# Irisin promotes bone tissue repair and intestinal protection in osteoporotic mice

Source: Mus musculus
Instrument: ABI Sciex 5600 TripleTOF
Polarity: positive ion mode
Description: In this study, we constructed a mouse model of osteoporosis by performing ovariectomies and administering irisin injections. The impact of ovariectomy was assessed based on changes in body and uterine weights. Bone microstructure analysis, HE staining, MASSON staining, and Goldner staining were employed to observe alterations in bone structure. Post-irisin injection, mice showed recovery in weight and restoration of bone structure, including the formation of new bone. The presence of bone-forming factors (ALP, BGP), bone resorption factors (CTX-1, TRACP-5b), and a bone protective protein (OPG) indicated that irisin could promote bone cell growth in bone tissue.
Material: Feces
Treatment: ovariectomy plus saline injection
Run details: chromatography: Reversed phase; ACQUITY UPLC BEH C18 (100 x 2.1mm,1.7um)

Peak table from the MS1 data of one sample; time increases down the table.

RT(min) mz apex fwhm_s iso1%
0.63 118.5662 1.1e6 3 -
0.63 192.0948 1.1e6 7 -
0.63 100.0290 1.1e6 8 -
0.63 159.0505 1.1e6 6 -
0.63 128.0134 1.0e6 9 -
0.63 112.9788 1.0e6 7 -
0.63 281.9949 9.8e5 6 -
0.64 98.5506 1.0e7 7 -
0.64 97.9918 9.3e6 7 -
0.64 91.0281 8.2e6 7 -
0.64 143.9970 8.2e6 9 -
0.64 382.9286 4.6e6 6 -
0.64 87.5347 4.5e6 6 -
0.64 425.9528 4.4e6 6 -
0.64 93.0393 3.6e6 5 -
0.64 269.9491 3.5e6 7 -
0.64 269.0112 3.2e6 6 -
0.64 395.9606 2.9e6 5 -
0.64 140.0275 2.8e6 5 -
0.64 99.0426 2.8e6 5 -
0.64 384.9260 2.7e6 5 42
0.64 468.9142 2.5e6 6 -
0.64 107.0401 1.5e6 5 -
0.64 132.9984 1.4e6 6 -
0.64 150.0477 1.3e6 7 -
0.64 90.0458 1.3e6 5 -
0.64 338.9707 1.3e6 5 -
0.64 122.5736 1.2e6 8 -
0.64 102.5360 1.2e6 8 -
0.64 195.0619 1.2e6 6 -
0.64 125.0763 1.2e6 5 -
0.64 91.0147 1.1e6 5 -
0.64 79.5162 1.1e6 4 -
0.64 117.9978 1.1e6 5 -
0.64 113.5683 1.1e6 5 -
0.64 556.8981 1.0e6 4 -
0.64 439.9325 1.0e6 4 -
0.64 103.0508 9.9e5 9 -
0.65 216.9510 1.0e7 6 16
0.65 105.0037 9.7e6 7 13
0.65 257.9776 8.4e6 6 11
0.65 423.9554 7.9e6 5 -
0.65 118.0353 7.4e6 7 -
0.65 95.5460 6.0e6 7 -
0.65 286.9590 5.1e6 7 -
0.65 146.0300 4.8e6 7 -
0.65 424.9564 4.7e6 5 -
0.65 170.0414 4.7e6 7 -
0.65 112.0873 4.5e6 8 -
0.65 156.0143 4.3e6 8 -
0.65 142.0351 3.8e6 7 -
0.65 130.5220 3.8e6 5 -
0.65 240.9536 3.4e6 6 -
0.65 311.9721 3.1e6 7 -
0.65 145.6076 2.9e6 11 -
0.65 398.9064 2.8e6 5 37
0.65 288.9561 2.8e6 7 15
0.65 136.0083 2.7e6 7 -
0.65 165.0512 2.4e6 8 -
0.65 92.5409 2.2e6 7 -
0.65 337.9696 2.2e6 5 -
0.65 98.0530 2.1e6 7 -
0.65 284.0219 2.0e6 7 -
0.65 111.5611 2.0e6 5 -
0.65 401.9405 1.9e6 6 -
0.65 396.9613 1.8e6 5 -
0.65 98.0348 1.8e6 7 -
0.65 312.9207 1.7e6 5 -
0.65 108.9627 1.7e6 7 -
0.65 284.9259 1.7e6 7 -
0.65 498.9078 1.6e6 3 -
0.65 114.0404 1.6e6 7 -
0.65 470.9124 1.6e6 6 -
0.65 195.9945 1.5e6 6 -
0.65 131.5208 1.5e6 4 -
0.65 92.5421 1.5e6 5 -
0.65 119.5147 1.4e6 5 -
0.65 180.6104 1.4e6 5 -
0.65 170.0665 1.3e6 5 -
0.65 138.5109 1.3e6 6 -
0.65 99.0511 1.3e6 4 -
0.65 172.0458 1.3e6 4 -
0.65 99.5494 1.3e6 7 -
0.65 117.0663 1.3e6 7 -
0.65 582.8943 1.2e6 5 -
0.65 471.9130 1.2e6 5 -
0.65 95.5428 1.1e6 8 -
0.65 339.9673 1.1e6 5 -
0.65 325.9527 1.0e6 7 -
0.65 585.8936 1.0e6 4 -
0.65 114.9879 1.0e6 6 -
0.65 116.5249 9.9e5 7 -
0.67 268.9483 1.0e7 7 -
0.67 164.0672 7.7e6 8 14
0.67 198.9403 7.3e6 7 15
0.67 309.9750 6.2e6 7 -
0.67 122.5686 6.2e6 7 -
0.67 89.5454 6.2e6 7 -
0.67 280.9935 5.3e6 7 -
0.67 161.0297 4.2e6 7 -
0.67 75.0329 4.1e6 5 -
0.67 245.9952 3.6e6 7 -
0.67 208.0822 3.5e6 7 -
0.67 400.9396 3.5e6 5 -
0.67 88.9909 2.9e6 7 -
0.67 274.1403 2.7e6 7 -
0.67 470.2712 2.1e6 7 -
0.67 138.0275 2.1e6 5 -
0.67 91.0250 2.0e6 6 -
0.67 353.9474 2.0e6 7 -
0.67 192.0621 2.0e6 9 -
0.67 103.5428 1.8e6 6 -
0.67 147.5161 1.8e6 7 -
0.67 214.0051 1.7e6 6 -
0.67 254.5621 1.7e6 5 47
0.67 217.6290 1.6e6 7 -
0.67 142.0518 1.6e6 7 -
0.67 115.0118 1.6e6 5 -
0.67 105.0169 1.5e6 7 -
0.67 584.8930 1.5e6 3 -
0.67 397.9582 1.4e6 6 -
0.67 123.5674 1.4e6 7 -
0.67 242.9510 1.4e6 6 -
0.67 469.9152 1.4e6 5 -
0.67 139.0181 1.3e6 6 -
0.67 243.9600 1.2e6 3 -
0.67 354.9338 1.2e6 5 -
0.67 183.6237 1.2e6 6 -
0.67 187.0819 1.0e6 6 -
0.68 251.1606 6.3e6 7 10
0.68 119.0143 5.0e6 7 -
0.68 279.1554 4.3e6 5 -
0.68 127.0029 3.9e6 6 -
0.68 140.5260 3.8e6 7 -
0.68 270.9456 3.8e6 7 26
0.68 140.0281 3.4e6 3 -
0.68 227.9845 3.2e6 6 -
0.68 125.5301 3.1e6 7 -
0.68 128.5197 3.0e6 7 -
0.68 84.0349 2.8e6 5 -
0.68 183.9634 2.6e6 7 -
0.68 87.9940 2.6e6 6 -
0.68 138.1026 2.6e6 5 -
0.68 184.9602 2.5e6 7 -
0.68 103.5484 2.4e6 7 -
0.68 112.1124 2.2e6 5 -
0.68 94.0487 2.2e6 7 -
0.68 120.0131 2.2e6 6 -
0.68 78.5296 2.1e6 6 -
0.68 112.0594 2.0e6 6 -
0.68 183.6053 1.9e6 3 -
0.68 90.0374 1.8e6 5 -
0.68 237.1449 1.6e6 6 -
0.68 97.0014 1.6e6 5 -
0.68 119.0360 1.6e6 3 -
0.68 237.0211 1.5e6 5 -
0.68 111.5627 1.4e6 5 -
0.68 168.0508 1.1e6 3 -
0.68 113.0400 1.0e6 6 -
0.69 84.0813 7.8e6 5 -
0.69 168.0771 3.4e6 5 -
0.69 114.0221 2.1e6 7 -
0.69 193.0899 1.9e6 5 -
0.69 133.0974 1.9e6 5 -
0.69 295.1506 1.6e6 4 -
0.69 471.2190 1.4e6 4 -
0.69 212.1034 1.3e6 4 -
0.69 234.9615 1.3e6 6 -
0.69 120.0328 1.1e6 7 -
0.69 126.1029 9.9e5 7 -
0.70 104.1074 7.8e6 2 -
0.70 121.0687 3.8e6 5 -
0.70 342.1399 2.1e6 4 -
0.70 358.0476 2.1e6 4 -
0.70 215.0883 1.6e6 7 -
0.70 94.0493 1.2e6 8 -
0.71 317.0209 3.2e6 4 -
0.71 180.0870 2.2e6 5 -
0.71 335.0312 1.7e6 5 -
0.71 318.0222 1.2e6 3 -
0.72 141.0067 6.2e6 4 12
0.72 254.9873 6.2e6 3 25
0.72 231.9714 3.7e6 3 -
0.72 233.9686 2.2e6 3 -
0.72 360.2136 2.2e6 4 -
0.72 229.9385 1.7e6 3 -
0.72 117.9908 1.5e6 3 -
0.72 266.9240 1.5e6 4 -
0.72 317.1149 1.4e6 7 -
0.72 373.2453 1.3e6 7 -
0.72 213.9606 1.2e6 3 -
0.72 339.1671 1.1e6 6 -
0.73 156.1499 6.5e6 5 9
0.73 330.2029 3.0e6 7 -
0.73 174.0252 1.5e6 6 -
0.73 177.0380 1.3e6 5 -
0.73 318.2029 1.3e6 6 -
0.73 144.0145 1.3e6 5 -
0.73 350.8858 1.1e6 3 -
0.73 113.5320 1.0e6 5 -
0.73 270.1818 1.0e6 5 -
0.74 122.9249 9.9e6 3 -
0.74 236.9054 5.1e6 4 -
0.74 350.2292 1.6e6 8 -
0.74 84.9119 1.2e6 6 -
0.74 199.0568 1.0e6 5 -
0.74 145.1702 1.0e6 6 -
0.75 114.8931 6.2e6 3 -
0.75 218.0431 6.0e6 5 -
0.75 158.0302 4.8e6 5 -
0.75 320.8669 2.5e6 3 -
0.75 189.1601 2.2e6 10 -
0.75 264.8452 2.1e6 3 -
0.75 304.8930 2.1e6 3 -
0.75 202.0691 1.7e6 4 -
0.75 226.1323 1.6e6 3 -
0.75 238.9033 1.5e6 4 -
0.75 190.9124 1.4e6 3 -
0.75 279.9474 1.4e6 3 -
0.75 96.9224 1.2e6 4 -
0.75 223.0251 1.1e6 3 -
0.77 124.9229 2.7e6 3 -
0.77 201.9341 2.4e6 5 -
0.77 206.8864 1.7e6 3 -
0.77 274.8740 1.7e6 3 -
0.77 253.9919 1.3e6 4 -
0.77 291.9477 1.2e6 3 -
0.77 134.0191 1.0e6 3 -
0.77 195.9861 1.0e6 3 -
0.78 165.9671 8.6e6 3 -
0.78 223.9727 7.1e6 4 -
0.78 252.0153 6.1e6 3 -
0.78 149.9930 3.3e6 3 -
0.78 195.9777 3.1e6 3 -
0.78 296.0664 3.0e6 4 -
0.78 202.0481 2.4e6 5 -
0.78 216.0359 2.2e6 7 -
0.78 232.0588 2.2e6 5 -
0.78 245.9547 2.0e6 4 -
0.78 211.0569 1.9e6 5 -
0.78 181.9620 1.7e6 3 -
0.78 186.0167 1.3e6 4 -
0.78 241.0091 1.1e6 3 -
0.78 186.0738 1.1e6 3 -
0.78 167.9651 1.0e6 3 -
0.79 249.0461 8.3e6 9 14
0.79 319.1506 7.7e6 8 16
0.79 365.1060 4.8e6 6 -
0.79 207.9987 4.4e6 5 -
0.79 131.5424 4.2e6 10 -
0.79 200.0686 4.1e6 4 -
0.79 236.0412 3.0e6 3 -
0.79 301.0803 2.8e6 3 -
0.79 243.1841 2.8e6 2 -
0.79 347.1221 2.6e6 4 -
0.79 380.0961 2.4e6 5 -
0.79 246.0965 2.2e6 13 -
0.79 279.0484 2.2e6 4 -
0.79 331.0908 2.1e6 3 -
0.79 543.1332 1.9e6 3 -
0.79 241.1067 1.7e6 3 -
0.79 386.0256 1.7e6 3 -
0.79 350.0846 1.4e6 4 -
0.79 180.0037 1.4e6 4 -
0.79 364.1011 1.3e6 3 -
0.79 225.9708 1.2e6 3 -
0.79 241.0589 1.1e6 3 -
0.79 345.1064 1.1e6 3 -
0.79 326.0311 1.1e6 3 -
0.79 328.0202 1.1e6 3 -
0.80 290.0643 6.8e6 6 -
0.80 198.0862 5.0e6 6 -
0.80 140.0683 4.9e6 3 -
0.80 235.2021 4.8e6 3 -
0.80 287.2445 4.3e6 4 -
0.80 143.0504 3.5e6 19 -
0.80 154.0589 3.2e6 3 -
0.80 323.0742 2.4e6 3 -
0.80 233.0636 2.2e6 3 -
0.80 191.9827 2.2e6 3 -
0.80 315.0957 2.1e6 3 -
0.80 285.0852 1.8e6 3 -
0.80 276.0485 1.8e6 4 -
0.80 106.0866 1.5e6 5 -
0.80 318.0595 1.0e6 3 -
0.80 186.0530 1.0e6 3 -
0.81 293.0638 8.6e6 3 -
0.81 150.0065 6.8e6 3 -
0.81 175.1193 6.4e6 11 -
0.81 127.0504 5.1e6 4 -
0.81 151.6256 4.5e6 3 -
0.81 333.1661 4.3e6 5 15
0.81 138.0528 4.2e6 3 -
0.81 348.0697 4.0e6 5 -
0.81 144.0479 3.8e6 5 -
0.81 136.0483 3.5e6 3 -
0.81 169.0975 3.2e6 7 -
0.81 120.1021 3.1e6 5 -
0.81 304.0800 3.1e6 4 -
0.81 320.0748 3.0e6 4 -
0.81 359.1928 2.9e6 3 -
0.81 154.0265 2.8e6 3 -
0.81 204.0095 2.6e6 4 -
0.81 157.0610 2.5e6 6 -
0.81 281.1012 2.4e6 3 -
0.81 194.1026 2.4e6 13 -
0.81 277.0899 2.1e6 3 -
0.81 334.0904 2.1e6 4 -
0.81 242.1615 1.9e6 5 -
0.81 184.0457 1.9e6 3 -
0.81 202.1916 1.6e6 4 -
0.81 115.0370 1.4e6 3 -
0.82 161.0296 1.0e7 3 -
0.82 282.0492 9.7e6 3 -
0.82 214.1304 8.9e6 3 -
0.82 87.5348 8.0e6 4 -
0.82 143.0817 7.7e6 5 -
0.82 133.5613 7.6e6 3 -
0.82 149.1306 7.4e6 4 -
0.82 351.0694 7.0e6 5 -
0.82 224.1133 6.7e6 13 -
0.82 331.1504 6.5e6 5 -
0.82 113.0713 4.2e6 17 -
0.82 376.1120 4.1e6 6 -
0.82 406.1325 4.0e6 5 -
0.82 279.2283 3.9e6 3 -
0.82 279.1553 3.8e6 13 -
0.82 99.0427 3.7e6 10 -
0.82 208.1182 3.5e6 6 -
0.82 229.0339 3.1e6 3 -
0.82 243.1454 3.1e6 6 -
0.82 134.0575 2.8e6 3 -
0.82 91.0589 2.8e6 15 -
0.82 317.1713 2.6e6 4 -
0.82 212.5690 2.5e6 3 -
0.82 290.0725 2.2e6 9 -
0.82 115.0869 2.2e6 13 -
0.82 328.1872 2.2e6 4 -
0.82 117.0680 2.1e6 7 -
0.82 90.0919 2.0e6 3 -
0.82 78.5296 2.0e6 8 -
0.82 374.1929 2.0e6 11 -
0.82 169.0848 1.6e6 3 -
0.82 314.1716 1.6e6 11 -
0.82 175.0453 1.5e6 3 -
0.82 147.1210 1.5e6 9 -
0.82 117.1025 1.4e6 3 -
0.82 177.0072 1.1e6 3 -
0.83 157.0974 1.1e7 4 -
0.83 345.1661 1.0e7 3 -
0.83 217.0687 8.9e6 8 -
0.83 134.1177 8.7e6 4 -
0.83 183.1132 8.6e6 4 -
0.83 293.1710 6.8e6 4 -
0.83 375.1766 5.6e6 3 -
0.83 190.1441 5.4e6 4 -
0.83 185.0924 5.3e6 5 -
0.83 277.1399 5.0e6 5 -
0.83 287.1607 4.7e6 4 -
0.83 266.0542 4.5e6 3 -
0.83 269.1249 4.2e6 5 -
0.83 238.1554 3.3e6 3 -
0.83 164.0919 3.2e6 15 -
0.83 263.1243 2.8e6 12 -
0.83 209.1036 2.8e6 4 -
0.83 140.0819 2.7e6 9 -
0.83 361.1612 2.6e6 6 -
0.83 88.0763 2.5e6 22 -
0.83 293.1348 2.4e6 13 -
0.83 178.1075 2.4e6 11 -
0.83 289.1511 2.3e6 5 -
0.83 395.0954 2.2e6 8 -
0.83 227.0797 2.1e6 5 -
0.83 323.1455 2.0e6 6 -
0.83 174.0874 1.9e6 8 -
0.83 222.0881 1.9e6 3 -
0.83 255.1453 1.9e6 4 -
0.83 182.0925 1.2e6 13 -
0.84 217.1187 9.8e6 4 -
0.84 146.0926 9.2e6 2 -
0.84 148.0974 9.1e6 11 -
0.84 285.1450 8.9e6 3 -
0.84 215.1031 8.4e6 4 -
0.84 228.1462 8.3e6 3 -
0.84 230.1139 8.2e6 3 -
0.84 307.1867 7.8e6 3 -
0.84 243.1343 7.8e6 7 -
0.84 217.1299 7.7e6 2 -
0.84 229.1188 7.4e6 9 -
0.84 255.1344 7.3e6 3 -
0.84 278.1239 6.9e6 7 -
0.84 159.1129 6.7e6 3 -
0.84 203.1028 6.2e6 4 -
0.84 199.1081 6.2e6 7 -
0.84 138.0550 6.1e6 4 -
0.84 167.0929 5.9e6 3 -
0.84 176.1283 5.6e6 4 -
0.84 351.1769 5.5e6 3 -
0.84 271.1293 5.5e6 4 -
0.84 219.0979 5.4e6 4 -
